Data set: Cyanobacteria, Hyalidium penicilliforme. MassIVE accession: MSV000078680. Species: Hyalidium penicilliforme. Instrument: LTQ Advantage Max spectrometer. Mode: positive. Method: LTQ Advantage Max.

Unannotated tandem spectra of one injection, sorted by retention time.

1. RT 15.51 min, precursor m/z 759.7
mz:263.0 ab:33; mz:404.7 ab:34; mz:442.9 ab:62; mz:460.9 ab:41; mz:482.9 ab:27; mz:485.0 ab:91; mz:502.8 ab:146; mz:544.5 ab:98; mz:562.7 ab:483; mz:604.6 ab:219; mz:622.6 ab:485; mz:634.0 ab:34; mz:643.1 ab:61; mz:664.6 ab:85; mz:681.5 ab:37; mz:682.1 ab:73; mz:682.7 ab:999; mz:714.6 ab:39; mz:715.4 ab:25; mz:741.3 ab:127; mz:742.3 ab:155; mz:743.3 ab:33

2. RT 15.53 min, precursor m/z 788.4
mz:352.0 ab:42; mz:377.3 ab:79; mz:379.7 ab:29; mz:380.4 ab:125; mz:421.1 ab:963; mz:422.3 ab:79; mz:490.4 ab:39; mz:559.2 ab:42; mz:560.1 ab:90; mz:561.1 ab:115; mz:570.2 ab:90; mz:588.2 ab:257; mz:593.4 ab:171; mz:621.3 ab:999; mz:622.5 ab:69; mz:639.5 ab:352; mz:708.4 ab:137; mz:740.6 ab:106; mz:755.3 ab:151; mz:756.3 ab:72; mz:769.3 ab:39; mz:770.3 ab:197

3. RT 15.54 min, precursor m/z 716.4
mz:662.3 ab:44; mz:679.7 ab:60; mz:680.3 ab:373; mz:682.3 ab:235; mz:698.2 ab:999

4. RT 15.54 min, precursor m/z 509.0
mz:311.2 ab:70; mz:357.0 ab:117; mz:373.2 ab:93; mz:374.1 ab:189; mz:383.1 ab:303; mz:387.3 ab:99; mz:407.4 ab:104; mz:408.3 ab:194; mz:431.0 ab:126; mz:445.0 ab:75; mz:448.3 ab:138; mz:473.3 ab:113; mz:476.4 ab:137; mz:477.3 ab:99; mz:478.7 ab:66; mz:481.3 ab:222; mz:487.1 ab:370; mz:488.1 ab:95; mz:490.2 ab:579; mz:491.3 ab:441; mz:499.9 ab:999; mz:500.8 ab:398

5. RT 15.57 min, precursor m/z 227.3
mz:94.8 ab:323; mz:96.8 ab:116; mz:109.0 ab:205; mz:127.2 ab:109; mz:135.0 ab:111; mz:148.9 ab:184; mz:156.8 ab:129; mz:158.0 ab:83; mz:159.0 ab:891; mz:176.8 ab:122; mz:177.4 ab:122; mz:180.9 ab:72; mz:182.1 ab:73; mz:185.8 ab:130; mz:186.5 ab:94; mz:190.9 ab:230; mz:195.0 ab:468; mz:198.1 ab:237; mz:199.1 ab:229; mz:208.8 ab:999; mz:210.1 ab:507; mz:227.0 ab:155

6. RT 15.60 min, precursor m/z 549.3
mz:293.2 ab:66; mz:339.0 ab:76; mz:353.2 ab:82; mz:367.3 ab:99; mz:369.3 ab:84; mz:389.3 ab:121; mz:393.2 ab:123; mz:403.3 ab:102; mz:405.4 ab:70; mz:407.3 ab:256; mz:408.3 ab:107; mz:421.2 ab:138; mz:425.3 ab:83; mz:429.4 ab:73; mz:443.4 ab:91; mz:447.3 ab:66; mz:467.4 ab:67; mz:479.3 ab:181; mz:480.3 ab:73; mz:495.3 ab:199; mz:513.3 ab:873; mz:531.2 ab:999

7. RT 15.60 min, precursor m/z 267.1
mz:95.0 ab:101; mz:104.7 ab:63; mz:108.9 ab:71; mz:122.9 ab:128; mz:157.0 ab:98; mz:159.1 ab:118; mz:169.1 ab:166; mz:183.0 ab:122; mz:184.8 ab:52; mz:197.2 ab:160; mz:203.1 ab:58; mz:209.0 ab:111; mz:211.0 ab:483; mz:221.7 ab:72; mz:224.0 ab:84; mz:225.0 ab:88; mz:238.0 ab:75; mz:239.1 ab:170; mz:249.2 ab:999; mz:252.1 ab:54; mz:254.3 ab:113; mz:255.1 ab:185

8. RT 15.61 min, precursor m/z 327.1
mz:101.9 ab:157; mz:120.0 ab:128; mz:171.2 ab:119; mz:172.9 ab:226; mz:207.1 ab:148; mz:211.1 ab:249; mz:228.3 ab:270; mz:232.7 ab:381; mz:233.3 ab:447; mz:234.2 ab:114; mz:242.5 ab:132; mz:245.1 ab:117; mz:250.8 ab:622; mz:267.3 ab:130; mz:269.7 ab:242; mz:272.5 ab:386; mz:282.1 ab:199; mz:291.2 ab:354; mz:293.2 ab:323; mz:299.2 ab:302; mz:303.6 ab:120; mz:309.1 ab:999

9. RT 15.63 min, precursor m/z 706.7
mz:350.2 ab:32; mz:419.2 ab:186; mz:420.2 ab:67; mz:428.4 ab:21; mz:444.2 ab:51; mz:462.2 ab:36; mz:506.3 ab:229; mz:507.3 ab:58; mz:567.1 ab:36; mz:619.3 ab:323; mz:620.4 ab:124; mz:626.9 ab:282; mz:644.4 ab:58; mz:662.4 ab:999; mz:663.3 ab:320; mz:688.4 ab:23

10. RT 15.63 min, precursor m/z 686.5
mz:649.3 ab:240; mz:650.3 ab:90; mz:667.3 ab:999; mz:668.3 ab:285

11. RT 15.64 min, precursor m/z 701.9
mz:409.0 ab:76; mz:425.2 ab:22; mz:505.0 ab:31; mz:558.0 ab:30; mz:564.9 ab:20; mz:601.4 ab:21; mz:624.6 ab:30; mz:643.0 ab:112; mz:645.1 ab:21; mz:647.2 ab:31; mz:647.9 ab:36; mz:665.2 ab:169; mz:666.2 ab:490; mz:683.2 ab:354; mz:684.2 ab:999

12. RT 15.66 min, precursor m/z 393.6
mz:138.0 ab:46; mz:170.0 ab:161; mz:188.0 ab:300; mz:189.0 ab:77; mz:198.9 ab:22; mz:204.9 ab:432; mz:206.0 ab:128; mz:207.0 ab:33; mz:226.9 ab:71; mz:290.3 ab:50; mz:290.9 ab:999; mz:291.7 ab:103; mz:318.0 ab:34; mz:330.7 ab:44; mz:357.1 ab:263; mz:358.2 ab:90; mz:360.8 ab:33; mz:361.5 ab:300; mz:375.4 ab:23; mz:377.1 ab:331; mz:377.9 ab:113; mz:384.6 ab:74

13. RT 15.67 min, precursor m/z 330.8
mz:116.8 ab:27; mz:149.1 ab:45; mz:171.1 ab:48; mz:207.0 ab:29; mz:214.2 ab:34; mz:234.9 ab:23; mz:239.4 ab:84; mz:258.4 ab:58; mz:260.9 ab:58; mz:268.3 ab:28; mz:271.3 ab:38; mz:275.1 ab:39; mz:292.7 ab:35; mz:296.2 ab:27; mz:298.8 ab:48; mz:303.1 ab:31; mz:310.3 ab:32; mz:312.1 ab:999; mz:313.1 ab:929; mz:323.6 ab:26; mz:326.4 ab:29; mz:328.3 ab:58

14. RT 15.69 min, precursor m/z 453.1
mz:150.9 ab:216; mz:177.4 ab:88; mz:194.8 ab:128; mz:219.3 ab:72; mz:221.2 ab:174; mz:284.0 ab:98; mz:315.0 ab:97; mz:318.9 ab:471; mz:319.5 ab:72; mz:340.2 ab:105; mz:356.0 ab:999; mz:359.4 ab:106; mz:381.3 ab:207; mz:392.6 ab:86; mz:394.6 ab:98; mz:397.9 ab:94; mz:420.6 ab:190; mz:421.4 ab:306; mz:426.5 ab:111; mz:435.2 ab:272; mz:439.3 ab:190; mz:453.5 ab:359

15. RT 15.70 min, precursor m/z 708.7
mz:419.2 ab:87; mz:420.3 ab:131; mz:421.3 ab:59; mz:444.3 ab:26; mz:445.3 ab:45; mz:506.3 ab:84; mz:507.3 ab:164; mz:508.3 ab:44; mz:619.8 ab:58; mz:620.5 ab:320; mz:621.4 ab:105; mz:622.4 ab:28; mz:627.0 ab:30; mz:627.9 ab:45; mz:645.3 ab:59; mz:663.4 ab:999; mz:664.4 ab:324; mz:665.4 ab:63

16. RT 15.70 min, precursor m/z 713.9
mz:399.4 ab:94; mz:422.9 ab:123; mz:506.1 ab:124; mz:539.9 ab:171; mz:563.2 ab:222; mz:581.6 ab:212; mz:582.4 ab:381; mz:600.3 ab:88; mz:615.4 ab:131; mz:616.3 ab:250; mz:634.3 ab:249; mz:649.1 ab:451; mz:652.2 ab:440; mz:664.3 ab:88; mz:667.4 ab:92; mz:670.3 ab:453; mz:677.2 ab:900; mz:678.1 ab:680; mz:682.4 ab:147; mz:684.3 ab:158; mz:695.2 ab:323; mz:696.2 ab:999

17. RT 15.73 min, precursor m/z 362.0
mz:343.8 ab:999; mz:344.8 ab:77; mz:352.6 ab:604; mz:353.4 ab:235

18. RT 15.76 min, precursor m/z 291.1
mz:129.1 ab:42; mz:131.0 ab:55; mz:144.9 ab:55; mz:157.0 ab:57; mz:165.0 ab:56; mz:174.8 ab:206; mz:181.0 ab:39; mz:183.0 ab:123; mz:191.1 ab:47; mz:199.0 ab:141; mz:201.0 ab:151; mz:207.0 ab:134; mz:217.1 ab:114; mz:218.4 ab:82; mz:219.1 ab:492; mz:227.1 ab:53; mz:231.4 ab:45; mz:237.1 ab:279; mz:240.1 ab:53; mz:255.1 ab:413; mz:273.1 ab:999; mz:281.8 ab:41

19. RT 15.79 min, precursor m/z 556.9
mz:195.0 ab:281; mz:303.0 ab:146; mz:362.0 ab:301; mz:370.0 ab:190; mz:377.0 ab:179; mz:382.3 ab:230; mz:410.4 ab:172; mz:456.2 ab:229; mz:476.9 ab:999; mz:489.3 ab:137; mz:493.0 ab:542; mz:496.8 ab:289; mz:511.2 ab:135; mz:512.0 ab:162; mz:524.2 ab:252; mz:525.6 ab:359; mz:526.7 ab:211; mz:531.5 ab:140; mz:538.4 ab:706; mz:539.4 ab:331; mz:541.1 ab:241; mz:548.6 ab:296

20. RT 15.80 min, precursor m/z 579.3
mz:231.0 ab:21; mz:249.1 ab:33; mz:341.0 ab:296; mz:353.1 ab:801; mz:481.3 ab:21; mz:519.1 ab:71; mz:543.1 ab:20; mz:560.4 ab:90; mz:561.1 ab:999; mz:569.6 ab:94

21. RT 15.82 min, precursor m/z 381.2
mz:166.1 ab:51; mz:169.0 ab:129; mz:199.9 ab:318; mz:265.3 ab:42; mz:266.1 ab:104; mz:283.1 ab:24; mz:284.1 ab:90; mz:297.8 ab:87; mz:363.1 ab:999; mz:364.0 ab:360

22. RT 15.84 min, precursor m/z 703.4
mz:343.6 ab:38; mz:361.7 ab:123; mz:463.0 ab:95; mz:464.1 ab:23; mz:478.1 ab:75; mz:522.1 ab:257; mz:523.1 ab:24; mz:603.4 ab:20; mz:648.3 ab:153; mz:649.4 ab:59; mz:660.4 ab:48; mz:666.3 ab:363; mz:667.3 ab:151; mz:684.2 ab:999; mz:685.2 ab:388; mz:686.2 ab:20

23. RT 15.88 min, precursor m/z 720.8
mz:456.9 ab:22; mz:464.0 ab:25; mz:555.4 ab:21; mz:556.2 ab:109; mz:557.3 ab:25; mz:577.2 ab:33; mz:580.9 ab:67; mz:599.3 ab:28; mz:640.9 ab:999; mz:671.7 ab:33; mz:672.4 ab:158; mz:673.2 ab:33; mz:676.4 ab:30; mz:702.4 ab:63

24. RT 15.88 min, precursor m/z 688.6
mz:651.3 ab:235; mz:652.4 ab:73; mz:667.4 ab:22; mz:669.3 ab:999; mz:670.3 ab:235

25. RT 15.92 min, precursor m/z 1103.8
mz:384.3 ab:495; mz:421.2 ab:100; mz:447.3 ab:716; mz:478.1 ab:316; mz:508.2 ab:105; mz:581.1 ab:206; mz:719.7 ab:128; mz:810.8 ab:185; mz:916.4 ab:169; mz:933.7 ab:162; mz:946.3 ab:92; mz:995.0 ab:548; mz:1004.5 ab:202; mz:1019.3 ab:172; mz:1051.2 ab:96; mz:1058.6 ab:999; mz:1059.7 ab:547; mz:1068.7 ab:595; mz:1070.4 ab:319; mz:1071.2 ab:512; mz:1083.9 ab:359; mz:1085.1 ab:319

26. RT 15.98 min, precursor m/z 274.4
mz:82.9 ab:618; mz:84.0 ab:179; mz:84.8 ab:999; mz:85.7 ab:76; mz:96.9 ab:203; mz:98.9 ab:126; mz:105.0 ab:69; mz:115.8 ab:145; mz:133.0 ab:64; mz:138.3 ab:87; mz:143.3 ab:52; mz:147.0 ab:85; mz:157.1 ab:65; mz:169.1 ab:81; mz:184.9 ab:61; mz:188.0 ab:62; mz:200.1 ab:199; mz:219.1 ab:77; mz:232.1 ab:165; mz:239.4 ab:110; mz:252.3 ab:124; mz:259.1 ab:167

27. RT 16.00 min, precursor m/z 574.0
mz:326.4 ab:98; mz:330.6 ab:231; mz:331.2 ab:126; mz:345.8 ab:80; mz:361.2 ab:97; mz:386.1 ab:102; mz:419.1 ab:95; mz:421.9 ab:106; mz:485.3 ab:813; mz:488.2 ab:182; mz:501.3 ab:128; mz:516.3 ab:117; mz:529.5 ab:191; mz:531.7 ab:89; mz:536.1 ab:108; mz:541.1 ab:999; mz:542.4 ab:157; mz:543.3 ab:399; mz:555.2 ab:363; mz:556.3 ab:867; mz:556.9 ab:85; mz:564.4 ab:120

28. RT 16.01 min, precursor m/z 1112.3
mz:538.3 ab:999; mz:595.2 ab:73; mz:597.1 ab:277; mz:599.2 ab:237; mz:677.7 ab:155; mz:695.0 ab:350; mz:723.9 ab:113; mz:773.2 ab:231; mz:821.3 ab:348; mz:938.3 ab:289; mz:962.1 ab:230; mz:982.1 ab:469; mz:1039.8 ab:260; mz:1043.3 ab:248; mz:1048.3 ab:399; mz:1056.5 ab:321; mz:1067.8 ab:71; mz:1069.2 ab:849; mz:1078.9 ab:175; mz:1081.3 ab:267; mz:1093.4 ab:268; mz:1094.1 ab:517

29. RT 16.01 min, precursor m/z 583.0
mz:250.1 ab:61; mz:332.1 ab:49; mz:339.0 ab:196; mz:343.1 ab:221; mz:344.3 ab:52; mz:353.2 ab:311; mz:354.1 ab:839; mz:355.1 ab:249; mz:356.2 ab:236; mz:357.0 ab:288; mz:371.8 ab:52; mz:422.1 ab:56; mz:479.1 ab:59; mz:482.7 ab:55; mz:485.0 ab:54; mz:494.3 ab:50; mz:524.5 ab:111; mz:546.1 ab:80; mz:551.2 ab:80; mz:564.2 ab:999; mz:565.1 ab:410; mz:573.5 ab:53

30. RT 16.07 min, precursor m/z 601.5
mz:198.8 ab:128; mz:210.9 ab:24; mz:229.0 ab:24; mz:241.0 ab:37; mz:253.0 ab:31; mz:270.9 ab:999; mz:272.0 ab:96; mz:288.9 ab:62; mz:345.0 ab:319; mz:346.2 ab:37; mz:509.3 ab:37; mz:581.0 ab:38; mz:582.5 ab:30; mz:583.3 ab:68; mz:584.3 ab:23

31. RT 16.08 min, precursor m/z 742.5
mz:376.3 ab:156; mz:421.4 ab:494; mz:527.1 ab:92; mz:530.3 ab:191; mz:542.3 ab:132; mz:593.8 ab:84; mz:595.2 ab:168; mz:596.3 ab:88; mz:609.6 ab:183; mz:621.4 ab:274; mz:624.4 ab:86; mz:682.6 ab:168; mz:705.2 ab:235; mz:706.2 ab:302; mz:709.5 ab:208; mz:710.4 ab:928; mz:711.7 ab:172; mz:722.7 ab:221; mz:723.4 ab:935; mz:724.3 ab:999; mz:725.3 ab:102; mz:732.9 ab:140

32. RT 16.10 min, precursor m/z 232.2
mz:67.1 ab:33; mz:68.8 ab:44; mz:78.8 ab:65; mz:80.9 ab:693; mz:82.9 ab:133; mz:85.0 ab:21; mz:93.0 ab:21; mz:94.8 ab:999; mz:96.9 ab:183; mz:108.8 ab:696; mz:110.7 ab:24; mz:123.0 ab:340; mz:137.0 ab:106; mz:179.0 ab:32; mz:216.9 ab:29

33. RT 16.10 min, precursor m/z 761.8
mz:339.0 ab:37; mz:363.3 ab:31; mz:422.9 ab:31; mz:463.1 ab:73; mz:482.6 ab:30; mz:486.9 ab:64; mz:504.1 ab:37; mz:504.9 ab:135; mz:542.8 ab:29; mz:545.9 ab:32; mz:546.9 ab:92; mz:563.6 ab:67; mz:564.7 ab:354; mz:606.8 ab:85; mz:622.5 ab:31; mz:623.6 ab:205; mz:624.7 ab:999; mz:682.5 ab:48; mz:683.4 ab:183; mz:684.4 ab:745; mz:743.1 ab:59; mz:744.2 ab:68

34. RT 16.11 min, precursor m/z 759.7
mz:319.1 ab:27; mz:378.9 ab:34; mz:405.1 ab:27; mz:460.7 ab:91; mz:463.3 ab:24; mz:482.6 ab:48; mz:484.7 ab:117; mz:502.8 ab:162; mz:520.9 ab:36; mz:521.6 ab:32; mz:522.3 ab:26; mz:542.9 ab:33; mz:544.8 ab:86; mz:562.1 ab:31; mz:562.8 ab:361; mz:604.7 ab:149; mz:622.7 ab:999; mz:664.7 ab:46; mz:681.8 ab:65; mz:682.5 ab:733; mz:741.4 ab:67; mz:742.2 ab:61

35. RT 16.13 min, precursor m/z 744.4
mz:392.3 ab:87; mz:421.2 ab:118; mz:423.8 ab:99; mz:547.3 ab:124; mz:612.4 ab:92; mz:620.4 ab:121; mz:622.4 ab:124; mz:641.5 ab:93; mz:671.8 ab:156; mz:682.3 ab:143; mz:683.2 ab:282; mz:684.5 ab:100; mz:685.4 ab:133; mz:698.9 ab:200; mz:700.0 ab:253; mz:706.9 ab:127; mz:708.1 ab:321; mz:711.2 ab:542; mz:712.3 ab:448; mz:713.7 ab:103; mz:725.3 ab:511; mz:726.3 ab:999

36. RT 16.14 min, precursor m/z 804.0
mz:359.6 ab:134; mz:435.0 ab:155; mz:487.5 ab:137; mz:560.5 ab:191; mz:590.4 ab:126; mz:608.0 ab:121; mz:634.7 ab:212; mz:643.7 ab:100; mz:676.0 ab:165; mz:685.3 ab:99; mz:690.1 ab:110; mz:691.6 ab:105; mz:706.4 ab:166; mz:722.5 ab:137; mz:744.5 ab:155; mz:745.3 ab:180; mz:760.5 ab:120; mz:763.2 ab:128; mz:768.1 ab:178; mz:774.2 ab:290; mz:785.1 ab:999; mz:786.2 ab:212

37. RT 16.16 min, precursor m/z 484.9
mz:199.2 ab:205; mz:224.2 ab:463; mz:279.2 ab:462; mz:293.3 ab:257; mz:306.2 ab:602; mz:319.4 ab:592; mz:324.6 ab:272; mz:339.9 ab:260; mz:358.4 ab:235; mz:362.8 ab:223; mz:404.8 ab:346; mz:409.9 ab:489; mz:425.2 ab:207; mz:439.3 ab:304; mz:441.3 ab:457; mz:442.3 ab:198; mz:457.1 ab:250; mz:466.5 ab:523; mz:467.2 ab:999; mz:475.2 ab:717; mz:476.3 ab:557; mz:484.6 ab:371

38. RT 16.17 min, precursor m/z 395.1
mz:170.0 ab:27; mz:188.2 ab:30; mz:190.0 ab:41; mz:206.1 ab:20; mz:245.0 ab:139; mz:259.1 ab:83; mz:335.3 ab:23; mz:348.5 ab:29; mz:359.2 ab:999; mz:362.7 ab:103; mz:363.3 ab:381; mz:374.8 ab:21; mz:377.1 ab:32; mz:378.3 ab:98; mz:379.6 ab:25; mz:385.4 ab:30; mz:395.3 ab:29

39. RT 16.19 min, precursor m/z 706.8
mz:419.2 ab:35; mz:439.2 ab:24; mz:499.1 ab:53; mz:506.3 ab:68; mz:507.3 ab:21; mz:567.1 ab:121; mz:579.0 ab:167; mz:619.4 ab:94; mz:620.5 ab:32; mz:627.0 ab:999; mz:662.3 ab:279; mz:663.5 ab:116

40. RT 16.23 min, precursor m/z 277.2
mz:92.8 ab:103; mz:106.9 ab:112; mz:120.9 ab:307; mz:135.0 ab:383; mz:149.0 ab:420; mz:161.0 ab:282; mz:163.0 ab:524; mz:175.0 ab:327; mz:177.0 ab:196; mz:181.0 ab:128; mz:185.2 ab:109; mz:189.1 ab:148; mz:193.0 ab:253; mz:195.1 ab:141; mz:203.1 ab:111; mz:207.1 ab:451; mz:217.1 ab:248; mz:221.0 ab:599; mz:231.1 ab:228; mz:235.1 ab:276; mz:241.1 ab:579; mz:259.1 ab:999

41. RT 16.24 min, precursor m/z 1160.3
mz:401.4 ab:124; mz:475.2 ab:480; mz:490.4 ab:129; mz:774.5 ab:118; mz:799.6 ab:132; mz:818.5 ab:123; mz:881.4 ab:209; mz:902.5 ab:304; mz:962.1 ab:213; mz:997.1 ab:209; mz:1033.7 ab:148; mz:1038.9 ab:151; mz:1040.0 ab:213; mz:1059.5 ab:157; mz:1102.1 ab:188; mz:1122.9 ab:999; mz:1124.5 ab:147; mz:1128.6 ab:219; mz:1130.4 ab:182; mz:1133.3 ab:103; mz:1141.7 ab:869; mz:1146.1 ab:294

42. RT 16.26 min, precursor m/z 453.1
mz:177.1 ab:197; mz:192.9 ab:86; mz:221.0 ab:999; mz:280.3 ab:302; mz:319.0 ab:603; mz:340.1 ab:182; mz:342.2 ab:186; mz:345.5 ab:103; mz:367.2 ab:103; mz:385.6 ab:102; mz:400.2 ab:88; mz:410.3 ab:122; mz:420.4 ab:866; mz:421.4 ab:382; mz:425.3 ab:134; mz:426.3 ab:230; mz:434.4 ab:173; mz:435.2 ab:188; mz:438.2 ab:193; mz:439.7 ab:94; mz:443.8 ab:166; mz:453.2 ab:320

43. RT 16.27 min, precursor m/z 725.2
mz:380.1 ab:165; mz:403.1 ab:251; mz:421.3 ab:789; mz:422.1 ab:155; mz:466.8 ab:126; mz:499.3 ab:119; mz:524.1 ab:190; mz:563.4 ab:402; mz:564.3 ab:250; mz:575.3 ab:168; mz:602.8 ab:126; mz:603.4 ab:999; mz:604.5 ab:419; mz:621.5 ab:609; mz:642.1 ab:320; mz:642.9 ab:230; mz:663.0 ab:242; mz:680.3 ab:490; mz:681.4 ab:148; mz:692.1 ab:123; mz:706.3 ab:593; mz:707.2 ab:704

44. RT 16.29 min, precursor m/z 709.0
mz:499.1 ab:68; mz:567.0 ab:126; mz:568.0 ab:26; mz:580.0 ab:57; mz:581.0 ab:195; mz:627.1 ab:999; mz:628.0 ab:311; mz:629.0 ab:54; mz:664.4 ab:72

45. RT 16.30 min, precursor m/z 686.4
mz:649.3 ab:142; mz:650.4 ab:53; mz:667.3 ab:999; mz:668.3 ab:296

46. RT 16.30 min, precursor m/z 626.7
mz:438.9 ab:83; mz:482.9 ab:50; mz:498.3 ab:53; mz:499.1 ab:187; mz:500.7 ab:49; mz:517.6 ab:40; mz:529.0 ab:86; mz:548.8 ab:87; mz:563.2 ab:38; mz:564.2 ab:69; mz:567.0 ab:204; mz:568.3 ab:42; mz:569.2 ab:31; mz:577.2 ab:40; mz:581.3 ab:43; mz:582.3 ab:38; mz:583.0 ab:51; mz:595.4 ab:41; mz:605.1 ab:94; mz:608.3 ab:510; mz:609.2 ab:999; mz:617.8 ab:693

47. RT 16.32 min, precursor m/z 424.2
mz:206.0 ab:156; mz:221.3 ab:58; mz:225.1 ab:83; mz:264.2 ab:58; mz:274.5 ab:57; mz:278.1 ab:85; mz:298.3 ab:89; mz:325.7 ab:221; mz:332.5 ab:268; mz:352.1 ab:155; mz:364.6 ab:329; mz:392.2 ab:676; mz:394.5 ab:58; mz:403.6 ab:62; mz:406.2 ab:458; mz:407.2 ab:196; mz:408.6 ab:180; mz:410.2 ab:97; mz:412.9 ab:69; mz:414.9 ab:157; mz:419.3 ab:98; mz:424.2 ab:999

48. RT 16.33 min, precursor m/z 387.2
mz:134.9 ab:54; mz:151.0 ab:205; mz:168.9 ab:220; mz:232.0 ab:301; mz:265.9 ab:144; mz:290.1 ab:999

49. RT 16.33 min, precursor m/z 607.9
mz:311.1 ab:50; mz:339.1 ab:42; mz:357.0 ab:81; mz:393.4 ab:27; mz:464.1 ab:78; mz:478.8 ab:29; mz:486.4 ab:52; mz:497.1 ab:629; mz:528.1 ab:26; mz:529.0 ab:67; mz:545.1 ab:43; mz:547.6 ab:25; mz:563.1 ab:252; mz:564.2 ab:46; mz:579.3 ab:30; mz:580.6 ab:85; mz:581.2 ab:903; mz:582.4 ab:23; mz:589.7 ab:999; mz:597.8 ab:61; mz:598.7 ab:108; mz:599.4 ab:40

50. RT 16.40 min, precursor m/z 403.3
mz:288.1 ab:68; mz:306.0 ab:77; mz:315.3 ab:24; mz:321.2 ab:41; mz:357.3 ab:73; mz:358.2 ab:22; mz:369.2 ab:453; mz:370.2 ab:76; mz:385.2 ab:999; mz:386.2 ab:187

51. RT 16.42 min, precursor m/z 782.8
mz:317.6 ab:165; mz:435.1 ab:280; mz:436.4 ab:223; mz:437.3 ab:289; mz:446.5 ab:175; mz:450.3 ab:172; mz:536.2 ab:774; mz:541.7 ab:175; mz:622.7 ab:229; mz:685.5 ab:151; mz:699.8 ab:189; mz:702.0 ab:192; mz:723.3 ab:573; mz:724.4 ab:488; mz:736.2 ab:207; mz:746.2 ab:279; mz:747.4 ab:160; mz:750.3 ab:400; mz:751.2 ab:999; mz:751.9 ab:187; mz:764.3 ab:980; mz:765.4 ab:653

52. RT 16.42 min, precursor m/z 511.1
mz:195.9 ab:189; mz:263.2 ab:211; mz:320.0 ab:128; mz:342.6 ab:193; mz:381.1 ab:411; mz:395.4 ab:200; mz:409.1 ab:208; mz:422.2 ab:195; mz:429.1 ab:220; mz:453.3 ab:397; mz:465.4 ab:215; mz:466.6 ab:365; mz:469.7 ab:203; mz:474.7 ab:240; mz:475.5 ab:277; mz:478.0 ab:232; mz:484.5 ab:154; mz:492.4 ab:999; mz:493.2 ab:386; mz:496.1 ab:207; mz:501.3 ab:276; mz:502.7 ab:221

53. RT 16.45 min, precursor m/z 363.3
mz:134.9 ab:84; mz:150.9 ab:287; mz:166.0 ab:29; mz:168.9 ab:589; mz:232.0 ab:999; mz:265.3 ab:86; mz:266.0 ab:734; mz:293.0 ab:36; mz:345.1 ab:22; mz:353.8 ab:56

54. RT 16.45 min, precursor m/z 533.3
mz:176.9 ab:149; mz:194.9 ab:975; mz:269.1 ab:85; mz:339.2 ab:182; mz:379.3 ab:72; mz:441.1 ab:375; mz:459.2 ab:72; mz:473.3 ab:20; mz:475.2 ab:28; mz:489.2 ab:26; mz:515.2 ab:999; mz:523.7 ab:27

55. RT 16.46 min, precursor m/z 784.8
mz:403.2 ab:248; mz:404.3 ab:301; mz:424.5 ab:28; mz:463.4 ab:49; mz:559.1 ab:153; mz:648.3 ab:153; mz:663.3 ab:38; mz:666.5 ab:78; mz:724.2 ab:35; mz:727.0 ab:167; mz:729.3 ab:42; mz:730.3 ab:46; mz:740.6 ab:29; mz:748.3 ab:361; mz:749.5 ab:34; mz:750.6 ab:42; mz:752.3 ab:133; mz:753.3 ab:248; mz:758.8 ab:34; mz:759.9 ab:27; mz:766.3 ab:999; mz:767.6 ab:38

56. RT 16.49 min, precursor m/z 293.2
mz:149.0 ab:209; mz:159.0 ab:189; mz:161.0 ab:117; mz:176.9 ab:714; mz:191.0 ab:58; mz:193.1 ab:22; mz:195.0 ab:34; mz:218.9 ab:45; mz:221.1 ab:33; mz:239.1 ab:26; mz:244.6 ab:29; mz:247.2 ab:35; mz:256.5 ab:31; mz:257.2 ab:237; mz:275.0 ab:999

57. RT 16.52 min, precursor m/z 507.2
mz:176.8 ab:156; mz:194.9 ab:999; mz:269.0 ab:78; mz:313.2 ab:172; mz:353.2 ab:73; mz:415.1 ab:310; mz:433.1 ab:50; mz:489.2 ab:852

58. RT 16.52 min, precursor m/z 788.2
mz:375.8 ab:63; mz:479.3 ab:89; mz:482.3 ab:60; mz:500.3 ab:67; mz:506.1 ab:87; mz:543.4 ab:71; mz:560.1 ab:454; mz:561.1 ab:699; mz:562.1 ab:121; mz:581.1 ab:94; mz:669.3 ab:90; mz:681.7 ab:72; mz:684.6 ab:72; mz:729.5 ab:62; mz:730.9 ab:59; mz:736.4 ab:78; mz:750.3 ab:72; mz:752.1 ab:148; mz:755.3 ab:999; mz:756.3 ab:195; mz:769.2 ab:645; mz:770.3 ab:301

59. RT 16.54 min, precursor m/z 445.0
mz:204.7 ab:89; mz:223.1 ab:115; mz:305.3 ab:134; mz:308.9 ab:125; mz:318.6 ab:88; mz:321.5 ab:233; mz:345.3 ab:122; mz:346.8 ab:90; mz:349.1 ab:541; mz:367.0 ab:460; mz:369.6 ab:90; mz:392.3 ab:97; mz:407.4 ab:108; mz:408.9 ab:333; mz:415.0 ab:250; mz:416.4 ab:121; mz:417.9 ab:182; mz:426.3 ab:359; mz:427.1 ab:999; mz:430.3 ab:104; mz:435.7 ab:129; mz:445.3 ab:261

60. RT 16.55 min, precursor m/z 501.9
mz:236.2 ab:243; mz:269.2 ab:183; mz:287.2 ab:112; mz:296.6 ab:165; mz:311.1 ab:207; mz:312.4 ab:291; mz:361.1 ab:705; mz:379.5 ab:155; mz:388.6 ab:104; mz:432.3 ab:102; mz:441.0 ab:115; mz:442.3 ab:144; mz:444.3 ab:232; mz:455.5 ab:107; mz:458.3 ab:738; mz:473.3 ab:161; mz:474.5 ab:102; mz:483.4 ab:160; mz:484.0 ab:999; mz:486.3 ab:177; mz:487.3 ab:345; mz:488.2 ab:106
